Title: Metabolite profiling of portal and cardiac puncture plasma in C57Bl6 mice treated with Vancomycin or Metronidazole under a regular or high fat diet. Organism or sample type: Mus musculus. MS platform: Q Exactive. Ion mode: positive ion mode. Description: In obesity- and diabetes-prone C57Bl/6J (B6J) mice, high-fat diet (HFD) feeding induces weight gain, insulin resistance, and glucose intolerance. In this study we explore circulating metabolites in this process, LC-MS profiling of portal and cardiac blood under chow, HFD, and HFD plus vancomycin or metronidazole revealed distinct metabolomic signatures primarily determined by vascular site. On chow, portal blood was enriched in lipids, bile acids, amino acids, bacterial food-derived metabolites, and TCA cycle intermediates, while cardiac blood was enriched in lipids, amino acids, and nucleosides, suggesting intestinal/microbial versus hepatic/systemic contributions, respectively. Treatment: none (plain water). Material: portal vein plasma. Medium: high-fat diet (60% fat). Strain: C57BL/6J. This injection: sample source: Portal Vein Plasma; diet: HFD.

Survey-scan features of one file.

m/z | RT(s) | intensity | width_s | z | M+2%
501.051 | 251 | 4.9e5 | 42 | - | -
528.891 | 251 | 4.2e5 | 9 | - | -
499.054 | 252 | 7.2e5 | 36 | - | -
412.306 | 252 | 5.5e5 | 12 | 2 | -
287.108 | 252 | 3.1e5 | 7 | - | -
282.153 | 252 | 2.7e5 | 8 | - | -
501.867 | 252 | 2.0e5 | 9 | - | -
557.409 | 252 | 2.9e5 | 12 | 1 | -
503.048 | 252 | 2.5e5 | 36 | - | -
171.101 | 252 | 2.3e5 | 14 | - | -
499.368 | 252 | 1.1e6 | 12 | - | -
159.028 | 252 | 7.1e5 | 10 | - | -
400.287 | 252 | 7.0e5 | 9 | - | -
177.038 | 252 | 3.1e5 | 8 | - | -
158.080 | 252 | 5.1e5 | 7 | - | -
144.065 | 252 | 4.3e5 | 16 | - | -
471.351 | 252 | 3.0e5 | 12 | - | -
218.065 | 252 | 2.1e5 | 8 | - | -
210.111 | 253 | 2.4e5 | 7 | - | -
557.911 | 253 | 2.0e5 | 10 | 2 | -
141.017 | 253 | 2.6e6 | 4 | 1 | -
204.085 | 253 | 7.4e5 | 10 | - | -
497.057 | 253 | 5.6e5 | 36 | - | -
432.813 | 253 | 2.6e5 | 11 | - | -
719.052 | 253 | 3.4e5 | 47 | - | -
495.060 | 254 | 2.1e5 | 35 | - | -
141.017 | 254 | 2.4e6 | 5 | - | -
212.148 | 255 | 4.4e5 | 11 | - | -
133.085 | 255 | 3.5e5 | 14 | - | -
164.037 | 255 | 2.5e5 | 9 | - | -
179.044 | 255 | 2.4e5 | 11 | - | -
246.078 | 256 | 3.4e5 | 12 | - | -
180.101 | 256 | 3.3e5 | 7 | - | -
209.054 | 256 | 8.0e5 | 11 | - | -
217.103 | 257 | 7.8e5 | 9 | 1 | -
155.044 | 257 | 3.4e5 | 9 | - | -
179.040 | 257 | 5.3e5 | 33 | - | -
442.057 | 258 | 4.0e5 | 43 | - | -
248.093 | 258 | 3.5e5 | 9 | 1 | -
338.047 | 258 | 1.7e6 | 48 | - | -
713.060 | 258 | 1.7e6 | 47 | - | -
340.045 | 258 | 1.4e6 | 48 | - | -
711.063 | 258 | 1.4e6 | 48 | - | -
448.048 | 258 | 7.4e5 | 46 | - | -
709.066 | 258 | 7.4e5 | 45 | - | -
342.042 | 258 | 5.8e5 | 30 | - | -
177.042 | 258 | 5.2e5 | 30 | - | -
391.050 | 258 | 4.0e5 | 43 | - | -
393.048 | 258 | 3.9e5 | 44 | - | -
186.075 | 258 | 3.4e5 | 11 | - | -
264.088 | 258 | 2.6e5 | 10 | - | -
184.059 | 258 | 2.0e5 | 17 | - | -
395.045 | 258 | 2.0e5 | 30 | - | -
450.045 | 258 | 2.6e5 | 44 | - | -
287.042 | 259 | 3.7e5 | 46 | - | -
336.050 | 259 | 8.5e5 | 48 | - | -
224.127 | 259 | 4.0e5 | 7 | 1 | -
712.061 | 259 | 2.1e5 | 19 | - | -
138.054 | 260 | 3.7e5 | 9 | 1 | -
169.035 | 260 | 2.0e6 | 3 | - | -
446.051 | 260 | 1.1e6 | 48 | - | -
285.045 | 260 | 5.8e5 | 46 | - | -
166.085 | 260 | 2.9e5 | 7 | - | -
152.070 | 260 | 2.8e5 | 6 | 1 | 109
715.058 | 261 | 1.3e6 | 47 | 1 | 58
444.054 | 261 | 1.0e6 | 44 | - | -
283.048 | 261 | 3.6e5 | 19 | - | -
154.060 | 261 | 2.0e5 | 9 | - | -
169.035 | 261 | 2.6e6 | 3 | 1 | -
286.074 | 261 | 3.2e5 | 8 | - | -
522.385 | 262 | 2.8e5 | 10 | 2 | -
550.402 | 262 | 7.6e5 | 10 | 1 | -
136.075 | 262 | 2.1e5 | 4 | - | -
714.058 | 262 | 2.1e5 | 29 | - | -
266.127 | 262 | 3.5e5 | 3 | 1 | -
405.298 | 262 | 3.2e5 | 9 | 1 | -
492.361 | 262 | 1.8e6 | 9 | 2 | -
521.382 | 262 | 1.4e6 | 9 | 2 | -
434.820 | 262 | 6.5e5 | 9 | 1 | -
262.072 | 262 | 5.6e5 | 12 | - | -
579.422 | 262 | 4.2e5 | 9 | 2 | -
463.340 | 263 | 1.8e6 | 10 | 1 | -
550.904 | 263 | 4.8e5 | 9 | 2 | -
222.147 | 263 | 3.9e5 | 6 | - | -
434.319 | 263 | 1.5e6 | 9 | - | -
285.088 | 263 | 9.8e5 | 11 | 1 | -
289.119 | 263 | 2.2e5 | 14 | - | -
463.841 | 264 | 9.6e5 | 9 | 1 | -
261.088 | 264 | 8.2e5 | 12 | - | -
266.044 | 264 | 2.2e5 | 11 | - | -
253.163 | 264 | 2.2e6 | 5 | 1 | 1
270.189 | 264 | 8.9e5 | 5 | 1 | -
93.036 | 264 | 6.3e5 | 1 | - | -
153.040 | 264 | 5.4e5 | 8 | 1 | -
173.066 | 264 | 4.5e5 | 7 | - | -
150.090 | 264 | 3.9e5 | 4 | - | -
523.114 | 264 | 2.3e5 | 3 | 1 | -
425.805 | 264 | 2.3e5 | 10 | - | -
275.144 | 265 | 4.7e5 | 4 | - | -
285.081 | 265 | 2.8e5 | 9 | 1 | -
435.322 | 265 | 2.4e5 | 8 | - | -
263.101 | 265 | 2.0e5 | 11 | - | -
792.560 | 265 | 2.9e5 | 11 | 1 | -
302.068 | 265 | 3.0e5 | 11 | - | -
552.057 | 265 | 2.0e5 | 19 | - | -
311.204 | 265 | 5.7e5 | 6 | 1 | -
121.071 | 265 | 4.3e5 | 1 | - | -
734.520 | 265 | 2.1e5 | 11 | - | -
328.230 | 266 | 1.2e6 | 5 | - | -
502.355 | 266 | 2.6e5 | 10 | - | -
444.314 | 266 | 4.3e5 | 11 | - | -
333.186 | 267 | 2.4e5 | 5 | 1 | -
386.272 | 268 | 7.1e5 | 11 | 1 | -
102.066 | 268 | 1.9e6 | 4 | - | -
121.071 | 268 | 2.6e6 | 4 | 1 | -
274.120 | 268 | 5.0e5 | 6 | 1 | -
474.203 | 269 | 1.1e6 | 4 | 1 | 4
214.154 | 269 | 2.1e5 | 3 | 1 | -
102.066 | 271 | 1.2e6 | 2 | - | -
572.414 | 271 | 7.6e5 | 9 | 2 | -
601.435 | 271 | 4.0e5 | 9 | 1 | -
383.262 | 271 | 2.6e5 | 6 | 1 | -
239.116 | 271 | 5.1e5 | 3 | 1 | -
302.069 | 272 | 4.4e5 | 9 | - | -
74.096 | 272 | 2.1e6 | 26 | 1 | -
514.374 | 272 | 1.7e6 | 8 | 2 | -
143.153 | 272 | 2.4e5 | 35 | - | -
543.395 | 272 | 1.3e6 | 8 | 2 | -
139.049 | 272 | 8.9e5 | 6 | 1 | -
601.937 | 272 | 2.8e5 | 9 | 1 | -
550.625 | 272 | 2.3e5 | 3 | 1 | -
485.353 | 274 | 1.8e6 | 8 | 2 | -
146.979 | 274 | 2.5e5 | 21 | - | -
456.332 | 274 | 1.5e6 | 8 | 2 | -
83.060 | 276 | 7.8e5 | 6 | 1 | -
427.311 | 276 | 7.7e5 | 7 | 2 | -
172.059 | 276 | 9.8e5 | 7 | 1 | -
176.054 | 276 | 9.2e5 | 6 | 1 | -
134.044 | 276 | 4.6e5 | 6 | - | -
148.060 | 276 | 4.2e5 | 7 | - | -
158.044 | 276 | 4.1e5 | 6 | - | -
139.122 | 276 | 2.3e5 | 20 | - | -
275.068 | 276 | 2.1e5 | 5 | - | -
171.185 | 276 | 2.1e5 | 22 | - | -
122.096 | 276 | 2.0e5 | 9 | - | -
130.049 | 276 | 2.7e6 | 8 | 1 | -
220.018 | 276 | 5.7e5 | 7 | 1 | -
652.468 | 276 | 2.5e5 | 6 | 2 | -
180.086 | 277 | 4.6e5 | 10 | 1 | -
222.015 | 277 | 2.0e5 | 7 | - | -
140.106 | 277 | 4.4e5 | 10 | - | -
623.447 | 277 | 4.1e5 | 5 | 2 | -
332.329 | 278 | 1.1e6 | 6 | 1 | 3
285.088 | 278 | 9.3e5 | 8 | 1 | 5
478.345 | 278 | 2.6e5 | 3 | 2 | -
304.297 | 278 | 1.7e6 | 6 | 1 | -
565.407 | 278 | 8.4e5 | 4 | 2 | -
536.387 | 278 | 8.3e5 | 4 | 2 | -
198.096 | 278 | 7.7e5 | 9 | - | -
83.060 | 278 | 7.0e5 | 3 | - | -
594.428 | 278 | 5.8e5 | 5 | 2 | -
507.366 | 278 | 5.1e5 | 3 | 2 | -
262.178 | 278 | 4.5e5 | 17 | - | -
141.000 | 278 | 3.9e5 | 29 | - | -
127.038 | 278 | 2.8e5 | 11 | - | -
102.127 | 278 | 2.8e5 | 15 | - | -
162.075 | 278 | 2.4e5 | 9 | - | -
137.045 | 278 | 2.3e5 | 4 | - | -
167.153 | 278 | 2.2e5 | 13 | - | -
163.059 | 278 | 1.9e5 | 10 | - | -
85.028 | 278 | 4.0e5 | 10 | - | -
276.072 | 278 | 2.0e5 | 7 | - | -
368.422 | 278 | 1.9e5 | 6 | 1 | -
80.020 | 279 | 5.4e5 | 2 | - | -
706.146 | 279 | 4.7e5 | 4 | 1 | 19
186.221 | 279 | 3.3e5 | 6 | 1 | -
228.267 | 279 | 2.1e5 | 5 | 1 | -
496.269 | 279 | 6.5e5 | 3 | 1 | -
256.174 | 279 | 5.2e5 | 6 | - | -
531.307 | 279 | 4.7e5 | 4 | - | -
144.981 | 279 | 3.9e5 | 20 | - | -
259.073 | 279 | 3.8e5 | 3 | - | -
261.129 | 279 | 3.3e5 | 5 | 1 | -
145.049 | 279 | 3.2e5 | 10 | - | -
130.158 | 279 | 2.6e6 | 15 | 1 | -
168.064 | 279 | 2.1e5 | 4 | - | -
81.025 | 280 | 1.8e6 | 1 | - | -
538.277 | 280 | 6.3e5 | 2 | - | -
463.267 | 280 | 3.4e5 | 1 | - | -
517.327 | 280 | 1.8e6 | 3 | 1 | -
168.031 | 280 | 1.4e6 | 2 | - | -
482.290 | 280 | 1.3e6 | 2 | - | -
500.301 | 280 | 1.1e6 | 3 | 1 | -
226.036 | 280 | 6.8e5 | 2 | - | -
514.280 | 280 | 4.3e5 | 3 | - | -
126.021 | 281 | 1.6e6 | 2 | - | -
282.277 | 281 | 7.3e5 | 2 | - | -
339.286 | 281 | 2.8e5 | 2 | - | -
462.264 | 281 | 1.3e6 | 2 | - | -
594.308 | 281 | 1.2e6 | 2 | - | -
337.271 | 281 | 8.0e5 | 2 | - | -
640.074 | 282 | 8.7e5 | 4 | - | -
561.352 | 282 | 9.6e5 | 2 | - | -
139.053 | 282 | 9.9e5 | 5 | - | -
157.027 | 283 | 1.9e6 | 3 | - | -
507.365 | 283 | 1.7e6 | 1 | - | -
536.887 | 283 | 1.3e6 | 2 | - | -
259.073 | 283 | 9.4e5 | 2 | - | -
697.204 | 283 | 1.3e6 | 3 | - | -
300.199 | 283 | 4.3e5 | 2 | - | -
160.014 | 284 | 1.3e6 | 4 | - | -
160.074 | 284 | 4.5e5 | 3 | - | -
565.406 | 284 | 1.3e6 | 3 | - | -
408.322 | 284 | 5.4e5 | 2 | - | -
536.386 | 285 | 1.4e6 | 4 | - | -
101.003 | 285 | 2.5e6 | 9 | - | -
408.326 | 285 | 4.6e5 | 3 | - | -
616.170 | 285 | 1.0e6 | 3 | - | -
256.174 | 285 | 6.6e5 | 7 | - | -
159.038 | 286 | 1.7e6 | 4 | - | -
218.047 | 286 | 1.1e6 | 3 | - | -
240.179 | 286 | 5.2e5 | 5 | - | -
168.064 | 287 | 1.0e6 | 5 | - | -
587.418 | 287 | 1.2e6 | 2 | - | -
408.320 | 287 | 5.5e5 | 4 | - | -
480.274 | 287 | 4.9e5 | 4 | - | -
616.438 | 287 | 1.5e6 | 1 | 2 | -
161.026 | 287 | 1.1e6 | 3 | - | -
558.398 | 287 | 1.4e6 | 2 | - | -
640.062 | 287 | 1.0e6 | 6 | - | -
239.147 | 288 | 2.1e6 | 6 | - | -
516.295 | 288 | 1.1e6 | 1 | - | -
529.378 | 288 | 9.9e5 | 2 | - | -
408.328 | 288 | 5.8e5 | 3 | - | -
587.419 | 289 | 1.7e6 | 1 | 2 | -
372.256 | 289 | 1.3e6 | 1 | - | -
391.098 | 290 | 1.1e6 | 4 | - | -
430.298 | 290 | 9.1e5 | 6 | - | -
204.055 | 290 | 1.1e6 | 2 | - | -
160.013 | 290 | 9.9e5 | 9 | - | -
533.333 | 291 | 3.9e5 | 3 | - | -
157.027 | 291 | 1.8e6 | 3 | - | -
160.014 | 291 | 8.1e5 | 3 | - | -
259.073 | 291 | 7.5e5 | 1 | - | -
640.051 | 291 | 4.1e5 | 3 | - | -
161.026 | 291 | 4.0e5 | 4 | - | -
160.072 | 291 | 3.9e5 | 5 | - | -
79.031 | 291 | 2.2e6 | 3 | - | -
640.074 | 291 | 3.3e5 | 2 | - | -
782.956 | 292 | 3.1e5 | 2 | - | -
159.027 | 292 | 6.9e5 | 3 | - | -
558.900 | 293 | 3.6e5 | 3 | - | -
162.075 | 294 | 6.6e5 | 2 | - | -
408.308 | 294 | 2.7e5 | 2 | - | -
144.981 | 295 | 9.2e5 | 1 | - | -
529.378 | 295 | 8.2e5 | 6 | - | -
366.098 | 295 | 1.6e6 | 8 | - | -
83.016 | 295 | 5.7e5 | 2 | - | -
386.143 | 295 | 3.2e5 | 3 | - | -
199.099 | 295 | 1.3e6 | 6 | - | -
616.170 | 295 | 6.3e5 | 2 | - | -
500.358 | 295 | 8.4e5 | 5 | 2 | -
609.933 | 295 | 7.7e5 | 3 | - | -
160.013 | 296 | 4.9e5 | 2 | - | -
580.913 | 296 | 7.1e5 | 1 | - | -
200.100 | 296 | 4.8e5 | 2 | - | -
536.322 | 296 | 2.0e5 | 2 | - | -
638.452 | 297 | 8.2e5 | 2 | 2 | -
609.431 | 297 | 1.0e6 | 6 | - | -
109.028 | 297 | 3.6e5 | 1 | - | -
145.049 | 298 | 2.8e6 | 9 | - | -
127.038 | 298 | 1.7e6 | 7 | - | -
163.059 | 298 | 1.5e6 | 7 | - | -
481.278 | 298 | 1.5e6 | 3 | - | -
535.316 | 298 | 7.1e5 | 2 | - | -
538.278 | 298 | 1.7e6 | 4 | 1 | -
529.881 | 298 | 3.7e5 | 3 | - | -
271.090 | 298 | 1.3e6 | 6 | - | -
718.505 | 298 | 3.7e5 | 1 | - | -
160.013 | 298 | 3.7e5 | 3 | - | -
144.065 | 298 | 3.2e5 | 4 | - | -
244.077 | 299 | 7.8e5 | 2 | - | -
204.085 | 299 | 3.0e5 | 2 | - | -
154.049 | 299 | 1.9e6 | 5 | 1 | -
344.079 | 299 | 5.6e5 | 3 | - | -
651.529 | 299 | 4.6e5 | 2 | 1 | -
177.065 | 299 | 3.7e5 | 2 | - | -
360.147 | 299 | 3.1e5 | 2 | - | -
365.102 | 299 | 3.1e5 | 2 | - | -
136.039 | 299 | 1.1e6 | 5 | - | -
97.028 | 299 | 9.7e5 | 6 | - | -
158.026 | 299 | 7.8e5 | 4 | - | -
471.337 | 299 | 4.3e5 | 3 | - | -
383.113 | 299 | 3.7e5 | 3 | - | -
146.052 | 299 | 3.3e5 | 5 | - | -
85.028 | 299 | 1.9e6 | 9 | - | -
205.055 | 300 | 3.1e5 | 3 | - | -
500.859 | 300 | 2.4e5 | 2 | - | -
625.514 | 300 | 1.2e6 | 4 | 1 | -
590.407 | 300 | 3.4e5 | 6 | - | -
160.015 | 300 | 2.7e5 | 3 | - | -
442.316 | 301 | 3.4e5 | 1 | - | -
83.016 | 301 | 2.1e5 | 4 | - | -
640.066 | 301 | 2.2e5 | 2 | - | -
154.062 | 301 | 2.1e5 | 3 | - | -
609.933 | 302 | 6.0e5 | 6 | - | -
623.497 | 302 | 1.9e5 | 5 | 1 | -
580.412 | 302 | 1.2e6 | 10 | 2 | -
79.016 | 302 | 7.6e5 | 2 | - | -
227.149 | 302 | 6.4e5 | 3 | - | -
137.045 | 302 | 5.0e5 | 2 | - | -
538.386 | 302 | 2.8e5 | 1 | - | -
599.499 | 303 | 2.2e6 | 3 | 1 | -
532.366 | 303 | 5.2e5 | 5 | - | -
481.279 | 303 | 2.2e5 | 1 | - | -
534.326 | 303 | 2.5e5 | 2 | - | -
551.392 | 303 | 1.7e6 | 7 | 2 | -
660.466 | 303 | 1.3e6 | 8 | - | -
630.547 | 303 | 4.4e5 | 3 | - | -
719.008 | 303 | 2.8e5 | 4 | - | -
413.295 | 303 | 2.0e5 | 4 | 2 | -
275.991 | 303 | 2.0e5 | 2 | - | -
689.987 | 303 | 5.4e5 | 6 | - | -
552.395 | 304 | 4.0e5 | 6 | - | -
603.531 | 305 | 2.8e6 | 3 | 1 | 16
601.515 | 305 | 9.6e5 | 3 | 1 | -
474.324 | 305 | 7.9e5 | 6 | - | -
689.485 | 305 | 6.9e5 | 6 | - | -
140.999 | 305 | 4.2e5 | 14 | - | -
519.039 | 305 | 3.2e5 | 3 | 3 | -
632.949 | 305 | 2.7e5 | 6 | - | -
522.371 | 305 | 1.5e6 | 7 | - | -
769.539 | 305 | 3.4e5 | 2 | 2 | -
130.049 | 305 | 3.0e5 | 7 | - | -
660.967 | 305 | 1.0e6 | 6 | 2 | -
268.102 | 305 | 4.2e5 | 5 | - | -
168.122 | 305 | 2.1e5 | 1 | - | -
740.519 | 305 | 5.6e5 | 6 | - | -
632.448 | 306 | 5.9e5 | 7 | - | -
690.488 | 306 | 2.4e5 | 5 | - | -
151.096 | 306 | 7.2e5 | 70 | - | -
577.515 | 306 | 4.5e5 | 3 | 1 | -
466.172 | 306 | 2.3e5 | 3 | - | -
522.873 | 306 | 9.3e5 | 7 | 2 | -
493.852 | 306 | 7.6e5 | 6 | - | -
741.021 | 306 | 4.6e5 | 7 | - | -
152.056 | 306 | 3.0e5 | 5 | - | -
631.445 | 306 | 2.3e6 | 7 | 2 | -
575.499 | 306 | 1.4e6 | 3 | 1 | -
100.075 | 306 | 2.4e5 | 62 | - | -
202.052 | 307 | 4.6e5 | 4 | - | -
499.692 | 307 | 4.3e5 | 3 | - | -
301.137 | 307 | 2.3e5 | 2 | - | -
101.003 | 307 | 2.1e5 | 2 | - | -
741.522 | 307 | 2.4e5 | 4 | - | -
602.425 | 308 | 2.9e6 | 7 | 2 | -
712.000 | 308 | 1.1e6 | 7 | 2 | -
500.027 | 308 | 3.2e5 | 5 | - | -
493.350 | 308 | 1.1e6 | 7 | 1 | -
416.282 | 308 | 1.0e6 | 6 | - | -
692.472 | 308 | 2.3e5 | 4 | - | -
574.908 | 308 | 2.3e5 | 7 | - | -
553.397 | 308 | 2.9e5 | 3 | - | -
603.428 | 309 | 7.5e5 | 8 | 1 | -
172.096 | 309 | 2.5e5 | 6 | - | -
74.096 | 309 | 1.4e6 | 7 | - | -
391.098 | 309 | 5.5e5 | 4 | - | -
307.024 | 309 | 2.8e5 | 5 | - | -
573.906 | 309 | 1.6e6 | 8 | 2 | -
256.174 | 309 | 5.5e5 | 26 | - | -
159.030 | 309 | 3.6e5 | 2 | - | -
239.147 | 310 | 1.4e6 | 26 | - | -
711.498 | 310 | 1.1e6 | 8 | - | -
263.072 | 310 | 5.5e5 | 11 | - | -
603.929 | 310 | 2.6e5 | 7 | - | -
573.404 | 310 | 2.9e6 | 8 | 1 | -
74.096 | 310 | 1.6e6 | 3 | 1 | -
83.060 | 310 | 9.1e5 | 47 | - | -
166.071 | 310 | 3.7e5 | 5 | - | -
417.286 | 310 | 2.1e5 | 5 | - | -
217.103 | 310 | 2.0e5 | 19 | - | -
80.020 | 310 | 2.8e6 | 5 | - | -
300.199 | 310 | 2.2e6 | 8 | - | -
464.329 | 310 | 7.7e5 | 8 | 2 | -
115.122 | 310 | 2.1e5 | 30 | - | -
682.979 | 310 | 1.3e6 | 7 | 2 | -
130.060 | 310 | 4.7e5 | 25 | - | -
204.055 | 310 | 3.9e5 | 8 | - | -
553.062 | 310 | 2.9e5 | 6 | - | -
328.230 | 311 | 3.3e5 | 8 | - | -
283.173 | 311 | 1.1e6 | 7 | 1 | -
298.112 | 311 | 8.2e5 | 5 | - | -
534.049 | 311 | 4.4e5 | 7 | - | -
682.477 | 312 | 1.9e6 | 7 | - | -
358.241 | 312 | 6.5e5 | 6 | 1 | -
301.203 | 312 | 3.4e5 | 7 | - | -
240.179 | 312 | 4.1e5 | 28 | - | -
683.982 | 312 | 2.2e5 | 6 | - | -
544.886 | 312 | 1.2e6 | 7 | 1 | -
485.334 | 312 | 2.0e5 | 7 | - | -
